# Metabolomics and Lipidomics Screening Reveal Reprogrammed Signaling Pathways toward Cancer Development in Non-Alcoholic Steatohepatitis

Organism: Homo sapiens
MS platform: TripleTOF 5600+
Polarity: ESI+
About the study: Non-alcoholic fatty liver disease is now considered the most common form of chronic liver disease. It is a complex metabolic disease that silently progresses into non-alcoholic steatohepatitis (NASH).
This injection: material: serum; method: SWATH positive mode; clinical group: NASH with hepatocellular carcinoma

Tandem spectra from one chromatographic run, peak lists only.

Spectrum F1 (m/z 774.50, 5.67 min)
mass/charge = 204.0449 226.0237 241.9954 471.0463 502.9798 600.1676 692.8990 752.6768 757.5693 758.2157 758.2686 758.4169 759.2121 759.4260 760.2198 762.2107 768.8201 771.0555
I = 2347 2121 6171 2202 1517 1645 2020 2106 2113 3200 2391 9999 8149 5048 2922 1854 1863 2131

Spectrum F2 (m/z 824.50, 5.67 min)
mass/charge = 226.0238 241.9970 284.9904 355.0579 375.8925 487.0194 788.2422 800.5788 801.4102 806.8593 810.3342 816.6902 817.1423 818.7551 820.3993 821.1761 821.7266 822.6279
I = 5131 9999 2463 2191 2263 2575 4917 2185 2185 2488 2746 2206 2207 2505 2212 2766 2213 2214

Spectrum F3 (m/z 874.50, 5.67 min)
mass/charge = 204.0386 241.9986 471.0511 528.9839 577.5228 578.5218 579.5345 852.8270 853.7988 857.1318 857.7589 859.1854 863.8154 866.7084 866.9519 867.9002 869.3403 872.7163
I = 5141 9242 5405 6479 8988 5224 6762 5483 4113 3657 9999 4548 5473 3654 3654 4572 4575 3667

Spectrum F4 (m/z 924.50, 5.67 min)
mass/charge = 204.0391 226.0248 241.9969 487.0192 616.1093 619.1148 740.2645 742.2791 869.3331 870.3233 902.9194 904.8712 907.8401 909.8837 910.6634 917.7130 921.7990 922.0048
I = 3159 3012 9999 2317 3112 2600 3134 2846 4043 2466 2512 8847 3149 2522 4414 2531 3174 2539

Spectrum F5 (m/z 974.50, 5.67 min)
mass/charge = 112.8961 226.0260 241.9967 285.0063 486.9995 578.1414 687.0417 944.3546 951.3772 954.7604 955.1378 959.8027 960.0827 965.7884 966.3414 967.3525 968.3546 968.7965
I = 1062 1728 7162 998 981 1059 1348 1827 2040 1373 1716 2048 1138 2054 9999 6327 1266 1383

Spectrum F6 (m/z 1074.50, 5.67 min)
mass/charge = 204.0430 226.0143 241.9981 244.0004 487.0042 903.2250 999.3864 1050.7689 1053.1049 1053.2974 1054.7416 1055.6499 1055.9115 1060.9305 1061.7476 1064.8928 1068.5134 1068.8689
I = 3972 1429 9999 2680 2098 2286 2405 1849 1852 1852 2470 2472 1854 2478 1859 2481 1865 2486

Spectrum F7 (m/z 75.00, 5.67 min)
mass/charge = 51.0202 53.0002 53.0363 55.0146 55.0536 56.0479 57.0343 57.0686 58.0609 59.0480 60.0446 61.0358 65.0382 68.0539 69.0415 70.0630 72.0425 72.0786
I = 682 1423 381 356 2922 8700 393 891 724 9999 1109 1867 525 536 1225 432 404 700

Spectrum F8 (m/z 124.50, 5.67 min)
mass/charge = 51.0233 53.0396 55.0550 56.0501 58.0655 65.0393 72.0822 77.0392 79.0546 91.0546 93.0696 100.0758 103.0549 104.0582 118.0850 120.0813 121.0853 122.0969
I = 2261 978 931 2763 2514 1515 932 8193 1023 3266 1474 7875 8051 1318 3518 9999 1327 1077

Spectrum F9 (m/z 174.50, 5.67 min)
mass/charge = 77.0387 79.0537 91.0537 93.0696 103.0537 104.0562 120.0796 121.0828 131.0479 166.0859
I = 733 502 564 564 2262 443 9999 1721 420 1156

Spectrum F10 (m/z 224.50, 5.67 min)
mass/charge = 91.0541 118.0675 120.0455 120.0798 136.0763 146.0593 149.0224 149.0583 159.0664 163.0965 165.0539 166.0844 192.0670 205.1585 209.0986 210.0487 211.1066 220.1814
I = 1891 2201 2761 7861 3918 6381 5634 2480 2311 2308 2468 3889 6064 9999 3174 5209 2556 2741

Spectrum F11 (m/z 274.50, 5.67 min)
mass/charge = 57.0691 120.0793 121.0291 149.0234 150.0272 166.0865 205.0870 210.0520 226.0258 258.1076 263.1087 271.1928 271.2805
I = 375 1288 625 9999 1243 1193 975 420 990 395 579 324 364

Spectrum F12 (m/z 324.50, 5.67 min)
mass/charge = 120.0809 121.0839 132.0813 136.0749 165.0562 166.0874 167.0914 210.0525 226.0275 264.1264 292.1207 301.1368 302.2086 310.1305 311.1355 317.1186 319.1366 321.1359
I = 7450 1174 455 413 677 9999 1620 635 518 425 548 436 513 816 461 447 633 421

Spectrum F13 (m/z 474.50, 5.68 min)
mass/charge = 147.0642 207.0311 221.0839 226.0239 241.9982 281.0512 295.1059 341.0169 342.0218 343.0154 369.1198 429.0866 430.0879 431.0817 445.1183 446.1245 447.1111 462.1477
I = 3698 4023 2866 3637 3120 1958 2134 9999 3742 2756 2741 6396 3093 2878 9955 4148 4924 2156

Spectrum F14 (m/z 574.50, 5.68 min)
mass/charge = 166.0860 210.0510 221.0826 226.0205 242.0015 244.0024 397.1055 398.1147 413.0699 549.5025 551.1895 551.5189 552.1481 556.1703 558.2909 560.2379 565.4982 572.3495
I = 3259 6498 3071 6210 9999 4111 6625 4087 3254 3200 7480 8334 4277 3247 4301 4072 2705 6840

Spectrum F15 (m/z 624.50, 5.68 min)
mass/charge = 147.0668 210.0513 221.0867 226.0258 242.0010 267.0030 267.9985 268.9937 281.0519 355.0727 356.0773 357.0699 400.9870 415.0504 610.1849 611.1813 612.1909 613.1906
I = 1308 2496 3205 4484 4416 3049 1817 1824 2406 8461 3401 2580 1296 1889 9999 5234 3022 2749

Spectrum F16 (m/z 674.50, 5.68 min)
mass/charge = 210.0521 221.0856 226.0228 241.9993 341.0232 342.0231 429.0897 430.0901 471.0431 487.0188 511.0000 600.1468 653.0802 658.1130 662.1011 664.9053 667.2056 668.5288
I = 2759 3598 6498 9999 4475 3896 9608 3925 3420 3693 2837 3598 4277 3762 4069 3261 4863 4868

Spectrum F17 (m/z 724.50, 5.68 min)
mass/charge = 112.8969 204.0423 210.0475 226.0217 241.9949 242.9986 243.9886 285.0021 471.0349 531.0167 546.0030 556.0208 600.1448 616.1077 668.0886 705.2919 712.3076 716.5958
I = 2883 2575 3488 7250 9999 1880 3774 2019 5639 6474 1863 1880 1953 2968 2062 3706 2129 2135

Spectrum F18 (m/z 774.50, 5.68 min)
mass/charge = 226.0318 241.9953 281.0494 495.3951 594.1254 643.1466 750.5899 757.5820 758.2279 758.3168 758.4153 759.2509 759.4150 759.4606 760.2123 761.2206 763.1901 765.6104
I = 1860 8407 3227 1828 2003 3100 3349 1869 5839 2993 9999 7162 4716 1871 6401 2632 2269 3759

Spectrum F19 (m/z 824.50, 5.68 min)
mass/charge = 226.0235 241.9953 375.8980 600.1657 800.6644 806.7361 806.8779 809.9161 811.3909 813.5212 816.3916 816.6257 817.1270 818.3521 819.1499 822.3461 822.7504 822.8929
I = 3015 9999 2873 3999 3755 2727 7558 2937 2519 3784 2527 4213 3608 3374 2531 2536 2536 5073

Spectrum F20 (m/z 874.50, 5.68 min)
mass/charge = 112.8962 226.0208 242.0014 471.0374 487.0081 529.0018 551.5117 579.5402 593.5289 603.5316 850.7534 851.7798 853.8425 858.4108 859.9679 869.7397 871.7404 872.9958
I = 2361 2500 9999 2007 2314 2250 3608 2369 2097 2103 4995 2159 1979 2149 2152 2541 3249 2890

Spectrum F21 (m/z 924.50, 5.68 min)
mass/charge = 241.9993 488.1491 497.2025 607.5663 611.2455 612.2402 723.2677 740.2822 741.2717 742.2825 852.2899 853.3030 869.3250 870.3451 904.8101 907.4061 909.3241 922.0147
I = 2159 1977 2311 1721 3120 2076 1503 9999 5527 1515 2121 1553 6616 2639 1594 1507 1606 1958

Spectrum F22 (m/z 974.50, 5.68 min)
mass/charge = 241.9959 926.3323 944.3431 945.3582 946.3918 955.8428 963.7036 966.3386 966.5522 967.3301 968.3458 969.6588 969.8083
I = 1069 708 1692 1329 920 514 472 9999 413 3679 1097 310 310

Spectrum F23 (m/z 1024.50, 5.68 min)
mass/charge = 112.8960 114.8946 204.0495 226.0332 242.0007 243.9883 643.1609 899.6774 944.3901 1001.9373 1004.1288 1004.3016 1004.7778 1005.3150 1009.2809 1010.3184 1016.4683 1022.2307
I = 1416 1420 1420 2372 7900 1804 1673 2245 1521 1567 1568 9999 2092 4721 3144 3964 4733 1055

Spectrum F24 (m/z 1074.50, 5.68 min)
mass/charge = 112.8972 204.0437 226.0292 241.9971 243.9941 285.0000 487.0167 569.7443 932.2646 934.4620 1045.3147 1055.7830 1056.3291 1059.1033 1059.5720 1059.8571 1068.8597 1071.2474
I = 2098 4687 994 9999 771 1103 1442 5893 3989 4528 2112 1061 2123 6376 2126 2126 2135 6464

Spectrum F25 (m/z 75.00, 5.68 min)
mass/charge = 51.0224 53.0028 53.0387 55.0539 56.0495 57.0333 57.0678 58.0669 59.0497 60.0473 60.0819 61.0331 68.0496 69.0443 72.0820 73.0639
I = 590 873 569 2239 9999 547 311 864 8354 576 320 1522 306 1131 840 489

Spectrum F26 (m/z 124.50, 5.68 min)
mass/charge = 51.0218 53.0386 55.0542 56.0488 58.0635 59.0485 65.0379 77.0373 78.0405 79.0537 91.0531 93.0663 100.0752 103.0527 104.0562 118.0818 120.0810 121.0844
I = 2250 1233 1726 1500 2119 1004 1433 8529 1057 912 3322 1376 6830 7670 1578 3281 9999 1540

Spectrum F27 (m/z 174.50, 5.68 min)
mass/charge = 77.0379 79.0539 91.0535 93.0695 103.0530 104.0574 120.0792 121.0820 131.0475 149.0585 166.0846
I = 890 536 606 619 2690 395 9999 1916 578 331 1396

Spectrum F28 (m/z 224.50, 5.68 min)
mass/charge = 91.0540 103.0395 118.0650 120.0807 136.0750 146.0602 149.0228 163.0952 165.0569 166.0868 174.0563 177.1282 192.0658 205.1576 209.0997 210.0502 211.1075 220.1814
I = 2317 2149 2981 6313 2990 5771 4875 3366 2127 2859 2154 1998 4165 9999 3684 4052 2405 2937

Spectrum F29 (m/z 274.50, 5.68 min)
mass/charge = 120.0803 121.0302 149.0240 150.0285 150.0764 166.0874 175.1060 181.0980 205.0878 210.0514 226.0241
I = 1136 369 9999 1301 471 809 402 310 482 442 406

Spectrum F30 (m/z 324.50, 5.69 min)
mass/charge = 120.0805 121.0846 130.0845 166.0866 167.0897 182.0786 210.0498 226.0262 242.0035 264.1262 292.1196 301.1430 302.2078 305.1565 310.1304 311.1252 319.1316 321.1325
I = 6083 876 646 9999 1165 765 767 583 705 521 856 850 1672 541 1907 1017 1028 862

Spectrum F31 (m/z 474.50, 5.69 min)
mass/charge = 147.0649 207.0321 210.0488 221.0836 226.0237 241.9989 281.0550 324.9873 341.0176 342.0196 343.0175 429.0912 430.0863 431.0879 445.1207 446.1264 447.1143 463.1436
I = 3740 3772 1697 2676 2793 2519 1706 1565 9999 3532 2285 4223 1720 2197 8993 2805 2915 1616

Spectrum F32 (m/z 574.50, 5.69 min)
mass/charge = 166.0914 210.0495 221.0860 226.0225 242.0005 355.0760 391.0953 397.1056 407.0824 413.0749 550.3270 551.2039 551.4930 555.2187 565.4872 567.2382 569.2072 571.1634
I = 9999 6804 6491 8526 9553 3935 4796 8987 3931 5215 7526 6778 4546 4939 8390 9168 4629 3833

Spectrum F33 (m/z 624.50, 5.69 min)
mass/charge = 221.0837 226.0286 241.9977 267.0017 281.0529 355.0696 356.0718 357.0715 358.0697 371.1013 415.0374 489.0287 605.5690 610.1848 611.1837 612.1821 613.1941 619.1982
I = 1384 975 2834 1483 1357 6889 1493 1413 842 773 986 1380 746 9999 6445 4443 1754 898

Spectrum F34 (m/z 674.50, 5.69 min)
mass/charge = 166.0878 221.0796 226.0198 241.9972 243.0025 281.0476 285.0057 341.0141 355.0699 356.0780 413.0844 429.0811 430.0818 431.0760 584.1733 651.2319 651.3984 662.8904
I = 2389 2512 3300 9999 2636 2697 3139 3283 5414 2230 2729 5595 2802 3691 2435 2571 3427 3891

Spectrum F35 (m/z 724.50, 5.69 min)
mass/charge = 112.8947 226.0224 241.9956 242.9913 373.8832 375.8889 451.3550 465.3920 487.0347 503.0021 698.7651 703.2991 710.3317 712.6910 715.0908 716.3375 717.0331 719.4857
I = 2247 1936 9999 2348 3198 1742 2226 4550 3325 2539 1583 2585 1800 1998 1601 2004 1604 1606

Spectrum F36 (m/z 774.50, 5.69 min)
mass/charge = 204.0364 226.0234 241.9973 487.0153 600.1569 753.7956 758.2139 758.4186 759.2141 759.2751 759.4077 760.1975 760.2301 760.4618 761.2264 765.3630 766.8136 768.8245
I = 2304 2619 5746 3540 1957 2763 7563 8134 9999 1852 3498 2944 2964 2202 4084 1841 4072 1846

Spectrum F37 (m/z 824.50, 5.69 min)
mass/charge = 226.0246 242.0007 243.9969 357.9156 487.0223 551.5077 600.1528 601.1462 810.8858 814.2208 815.3629 817.1167 818.3605 818.7726 820.8105 820.9023 821.6766 821.9033
I = 2700 9999 2512 2143 2893 4431 2295 3674 6401 2673 2427 2678 2678 4863 2147 2435 2147 2148

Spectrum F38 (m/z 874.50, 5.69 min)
mass/charge = 112.8950 226.0274 241.9978 499.0760 506.9880 577.5193 579.5540 663.6926 744.3570 805.2754 856.7267 856.8591 867.1251 868.6894 869.2751 871.4303 872.3079 872.6981
I = 2457 2491 9999 2274 5156 3059 3064 2622 2778 2888 2981 3725 3747 9076 3020 3005 2254 3759

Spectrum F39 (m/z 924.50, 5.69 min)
mass/charge = 241.9976 563.1936 611.2465 612.2365 660.2128 677.2245 740.2810 741.2768 835.2855 852.3071 853.3150 869.3290 870.3206 871.3293 906.2706 908.2792 909.3250 914.1811
I = 929 1686 1618 1291 1055 1509 9999 3369 1078 2287 1141 6113 2428 1648 1285 894 1579 1009

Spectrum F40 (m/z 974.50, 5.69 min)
mass/charge = 241.9980 740.2787 944.3629 945.3718 966.3370 967.3448 968.3405 969.3528
I = 382 520 2484 1277 9999 4973 1876 461

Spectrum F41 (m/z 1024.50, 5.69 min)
mass/charge = 112.8922 678.1118 814.5835 937.6131 980.8766 999.3399 1004.2947 1005.0446 1005.3060 1007.3112 1010.2850 1010.8463 1015.7822 1019.1743 1020.2411 1020.2889 1021.2246 1021.2988
I = 781 845 926 745 762 2308 9999 1029 2315 1030 774 1290 1034 777 3908 1037 778 1296

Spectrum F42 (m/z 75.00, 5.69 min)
mass/charge = 53.0035 53.0396 55.0160 55.0548 56.0496 57.0341 57.0700 58.0653 59.0503 60.0474 60.0819 61.0285 67.0430 69.0426 70.0637 72.0800
I = 839 907 397 1820 9071 403 810 335 9999 940 687 899 360 1402 1634 717

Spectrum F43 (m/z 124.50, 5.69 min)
mass/charge = 51.0218 53.0374 55.0530 56.0495 58.0646 59.0488 65.0372 73.0641 77.0377 79.0529 91.0539 93.0687 100.0756 103.0534 104.0570 118.0865 120.0807 121.0840
I = 1778 1394 1872 2910 2015 1478 1506 1289 8349 1371 4226 1249 8793 8583 1214 5991 9999 1770

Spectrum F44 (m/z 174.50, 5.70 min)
mass/charge = 77.0373 79.0531 91.0531 93.0685 103.0525 104.0556 107.0480 120.0793 121.0827 131.0481 166.0844
I = 869 454 656 591 2478 524 304 9999 1784 431 1055

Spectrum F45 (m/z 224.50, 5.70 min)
mass/charge = 103.0389 120.0810 133.0872 136.0738 140.9984 146.0584 149.0228 159.0632 163.0941 165.0547 166.0834 174.0562 192.0651 195.1223 205.1600 209.1003 210.0487 217.1040
I = 4580 6918 3657 3418 3183 8393 9159 3891 7314 4487 4975 3645 8324 3352 9999 8871 8500 5566

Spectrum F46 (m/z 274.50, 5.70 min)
mass/charge = 57.0696 120.0812 121.0291 137.0451 149.0238 150.0289 150.0810 151.0804 161.0980 166.0865 205.0868 210.0516 226.0261
I = 407 1208 460 403 9999 1809 1064 586 337 968 920 498 562

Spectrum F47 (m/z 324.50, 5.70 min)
mass/charge = 120.0797 121.0823 130.0877 147.1169 165.0523 166.0869 167.0898 210.0497 226.0283 242.0016 264.1220 292.1244 302.2104 303.2189 305.1430 310.1294 311.1300 321.1349
I = 6274 826 819 590 734 9999 692 591 526 469 567 498 1435 456 457 1643 1182 609

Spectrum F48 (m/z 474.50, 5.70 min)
mass/charge = 147.0654 207.0319 221.0843 226.0222 241.9985 281.0533 341.0187 342.0185 343.0165 369.1192 429.0891 430.0917 435.1699 445.1201 446.1257 447.1183 462.1555 472.6876
I = 1975 2507 2158 4004 2195 1936 8173 3022 1671 3012 7104 3105 2529 9999 5654 3669 1855 2217

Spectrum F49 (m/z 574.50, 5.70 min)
mass/charge = 166.0878 210.0511 221.0870 226.0232 241.9983 370.1253 397.1147 413.0978 429.0584 551.2046 551.3843 553.3293 555.1775 557.0988 557.2661 558.2320 559.2247 562.5903
I = 9052 5078 5864 7890 6816 4213 8446 6489 6352 4082 4082 4089 6860 4470 6157 9999 6518 4843

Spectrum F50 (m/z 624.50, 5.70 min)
mass/charge = 210.0507 221.0843 226.0223 241.9977 266.9990 281.0494 282.0478 355.0655 356.0722 357.0631 415.0334 487.0022 601.5113 610.1818 611.1842 612.1860 613.1860 615.1783
I = 674 2320 1128 2333 923 1152 679 4982 1764 1341 826 709 787 9999 6684 5097 2898 1299

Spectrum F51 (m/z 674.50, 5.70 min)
mass/charge = 210.0465 221.0804 226.0226 241.9967 243.0045 341.0187 343.0259 355.0682 429.0841 430.0865 603.9506 655.2427 662.3254 663.2889 663.4780 666.2979 670.1113 672.1674
I = 1800 4187 7236 9999 4523 2448 2145 3423 8056 4802 3051 2944 3195 3383 3808 5966 5952 6386

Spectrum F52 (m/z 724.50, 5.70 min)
mass/charge = 112.8938 204.0494 226.0277 228.0185 241.9977 243.9998 269.0277 357.9254 373.8923 374.0343 439.3419 439.3910 550.7578 551.5106 617.1196 625.2148 687.2775 716.3091
I = 2215 1189 3254 1001 9999 1433 2054 1254 961 961 1042 1042 1555 1177 1647 1658 1738 5322

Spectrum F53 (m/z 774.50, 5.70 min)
mass/charge = 226.0279 241.9982 415.0472 429.0791 487.0179 594.2032 741.2625 754.2377 758.2320 758.4186 759.2262 759.4157 760.1016 760.2244 760.3405 761.2102 762.3328 772.0414
I = 5991 9999 2074 1640 1626 2085 3725 2175 9237 9257 7070 5346 1871 7987 1871 4089 3305 1886

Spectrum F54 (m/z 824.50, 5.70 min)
mass/charge = 226.0226 241.9979 473.0373 489.0230 504.9868 584.1801 620.1473 773.5816 802.7326 804.3139 812.9197 814.7367 817.0077 817.5238 818.1585 820.1229 820.6285 822.7659
I = 5244 9999 2517 2903 2600 3496 6484 3217 2458 3281 2474 3303 2480 4963 3310 3313 2486 2489

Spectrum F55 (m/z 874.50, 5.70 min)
mass/charge = 226.0245 241.9979 551.4945 577.5137 578.5005 605.5655 634.0952 851.7929 852.8016 853.7880 864.3079 866.2704 866.7498 867.8024 868.6644 869.3237 870.8982 872.7266
I = 4516 9813 6576 5742 3608 3906 4494 5239 7885 4057 4409 4670 7363 4118 5263 9999 5883 3515

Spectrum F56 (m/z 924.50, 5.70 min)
mass/charge = 241.9931 448.1684 497.2026 594.2076 611.2451 612.2432 677.2348 723.2576 740.2862 741.2896 742.2573 835.2407 852.3099 869.3212 870.3393 871.3398 874.2565 909.3097
I = 727 659 1012 662 2018 832 771 1117 9999 4128 635 668 2531 7631 3667 1532 689 1169

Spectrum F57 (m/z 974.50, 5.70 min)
mass/charge = 241.9998 740.2878 869.3243 927.3356 944.3615 945.3622 946.3698 966.3460 967.3478 968.3375 969.3487
I = 442 815 680 322 3364 1376 373 9999 5502 2178 340

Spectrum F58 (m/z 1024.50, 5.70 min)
mass/charge = 242.0004 841.9475 870.7801 986.2490 989.2982 997.2963 1004.3036 1005.3041 1006.3051 1007.4258 1009.9440 1010.3536 1011.3492 1012.9127 1016.4260 1020.2962 1021.2988 1022.2870
I = 1877 612 829 882 663 887 9999 2021 3589 669 670 1013 2012 895 672 7250 3144 2378

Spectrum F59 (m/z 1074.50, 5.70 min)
mass/charge = 112.8957 204.0346 226.0308 241.9967 978.6090 1003.6303 1055.8774 1056.2308 1058.2242 1062.1736 1064.2100 1064.2507 1064.7396 1066.2230 1067.8053 1068.1653 1069.2272 1070.2479
I = 2802 2071 4143 9999 2254 2284 2342 3513 4104 2350 2968 3842 4704 1765 2356 2356 2357 1769

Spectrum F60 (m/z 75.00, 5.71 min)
mass/charge = 51.0226 53.0016 53.0386 55.0198 55.0542 56.0493 57.0353 59.0495 60.0484 60.0774 61.0347 69.0455 70.0656 72.0456 72.0798
I = 316 699 457 304 2409 9491 590 9999 657 360 1265 1012 836 628 1130

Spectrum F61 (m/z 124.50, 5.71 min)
mass/charge = 51.0220 53.0377 55.0537 56.0489 58.0638 59.0483 65.0378 72.0804 77.0375 82.0636 91.0531 93.0662 100.0746 101.0778 103.0524 118.0854 120.0799 121.0844
I = 1545 994 1122 3178 2351 1712 972 897 6201 1213 2785 1080 9774 908 6474 4641 9999 1285

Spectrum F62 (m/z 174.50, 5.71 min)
mass/charge = 77.0383 79.0539 91.0538 93.0698 103.0534 104.0579 120.0800 121.0831 131.0497 166.0846
I = 793 461 523 493 2311 312 9999 1560 320 970

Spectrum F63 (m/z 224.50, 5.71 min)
mass/charge = 94.0624 103.0373 120.0455 120.0796 146.0599 149.0212 159.0649 163.0975 165.0570 166.0851 191.0898 192.0670 195.1245 205.1587 209.1010 210.0510 217.1062 220.1819
I = 3225 4323 2773 4616 6410 6806 2898 6723 2954 3999 3310 5039 3208 9999 6703 4741 6606 3022

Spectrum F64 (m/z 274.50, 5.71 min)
mass/charge = 57.0695 120.0806 121.0298 149.0236 150.0282 150.0782 151.0783 161.0969 166.0857 201.0467 205.0878 210.0524 226.0266 253.0683 263.1113
I = 355 1011 460 9999 758 2610 311 328 756 342 791 699 576 327 392

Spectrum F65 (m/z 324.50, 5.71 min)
mass/charge = 120.0802 130.0858 147.1132 156.0764 163.0689 166.0873 167.0905 180.0832 182.0823 292.1208 301.1434 302.2092 303.2101 305.1350 310.1297 311.1285 319.1382 321.1278
I = 6039 1337 1194 795 802 9999 906 1876 837 945 1118 5624 1196 1026 3571 1866 1680 1684

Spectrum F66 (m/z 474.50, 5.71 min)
mass/charge = 147.0666 207.0314 221.0860 226.0244 241.9999 295.1042 341.0189 342.0191 343.0160 369.1261 429.0888 430.0909 431.0870 445.1212 446.1179 447.1157 462.1495 464.1493
I = 1722 1680 1921 2428 1689 1758 8173 3625 2046 2284 6606 2990 1647 9999 4367 3093 1798 1712

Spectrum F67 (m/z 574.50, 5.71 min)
mass/charge = 112.8933 166.0899 210.0521 221.0860 226.0250 241.9966 296.1164 324.1487 355.0697 413.0824 549.4805 551.5091 553.2342 553.4734 558.2393 559.2277 563.5084 565.5064
I = 5014 4982 8085 5214 5820 9999 3342 4328 3879 4917 4250 5400 3947 5639 6845 6860 3415 3720

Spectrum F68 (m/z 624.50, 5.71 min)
mass/charge = 221.0762 226.0225 241.9963 266.9973 281.0520 355.0718 356.0690 357.0784 400.9830 423.0593 577.1275 609.7936 610.1834 611.1827 612.1748 613.1729 616.1987 618.3004
I = 1160 986 1451 1728 929 5268 1763 1478 1100 925 726 811 9999 7655 6625 2245 744 745

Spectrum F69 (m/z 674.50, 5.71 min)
mass/charge = 112.8973 226.0238 242.0005 244.0053 269.0433 341.0228 355.0722 429.0859 430.0894 431.0842 432.0796 600.1465 656.8575 659.1338 660.2352 660.3223 669.0703 670.5663
I = 3481 4057 8671 2042 2141 3918 2154 9999 5263 2020 2023 3808 3740 4406 3750 2084 1903 3779

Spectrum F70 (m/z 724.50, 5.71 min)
mass/charge = 112.8985 226.0242 241.9983 242.9940 269.0302 487.0205 564.9883 578.1511 592.1478 618.1177 701.6367 703.2993 707.3192 710.9896 712.2759 716.3132 716.5948 717.2921
I = 2939 4150 9999 2217 3930 2169 2099 1927 1720 1758 1872 3281 1880 1885 1886 3327 1903 2365

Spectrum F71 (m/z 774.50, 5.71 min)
mass/charge = 226.0217 242.0011 243.0006 243.9905 415.0335 657.6902 752.8400 758.2337 758.4230 759.2234 759.4167 760.4305 761.2281 762.2076 763.2565 764.1893 768.7598 769.1866
I = 1231 2341 1282 1282 1256 1394 1119 6772 9999 2064 4128 1124 1500 1135 1501 1127 1507 1131

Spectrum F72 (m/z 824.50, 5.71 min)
mass/charge = 112.8955 114.8951 241.9968 429.2426 487.0119 549.4937 551.5002 579.5417 600.1127 669.9009 673.8469 725.8502 805.6942 813.3814 816.8967 818.2656 819.4011 822.3345
I = 2722 2883 9506 3506 3764 2644 9999 2715 4836 2920 2929 3039 3203 4855 4836 4841 6459 3235

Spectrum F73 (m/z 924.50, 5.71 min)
mass/charge = 241.9959 448.1720 497.2092 498.2013 611.2433 722.2767 723.2529 740.2897 741.2949 835.2906 852.3058 853.3159 869.3331 870.3369 871.3379 909.3385 912.6882 921.9948
I = 799 842 770 801 1523 792 792 9999 4482 812 2175 817 6362 3225 1855 1470 1075 854

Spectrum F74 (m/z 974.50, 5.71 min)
mass/charge = 740.2803 741.3055 869.3369 870.3444 927.3372 944.3647 945.3626 946.3759 966.3487 967.3541 968.3641 969.3423
I = 583 305 342 515 422 4060 2047 675 9999 4890 1719 335
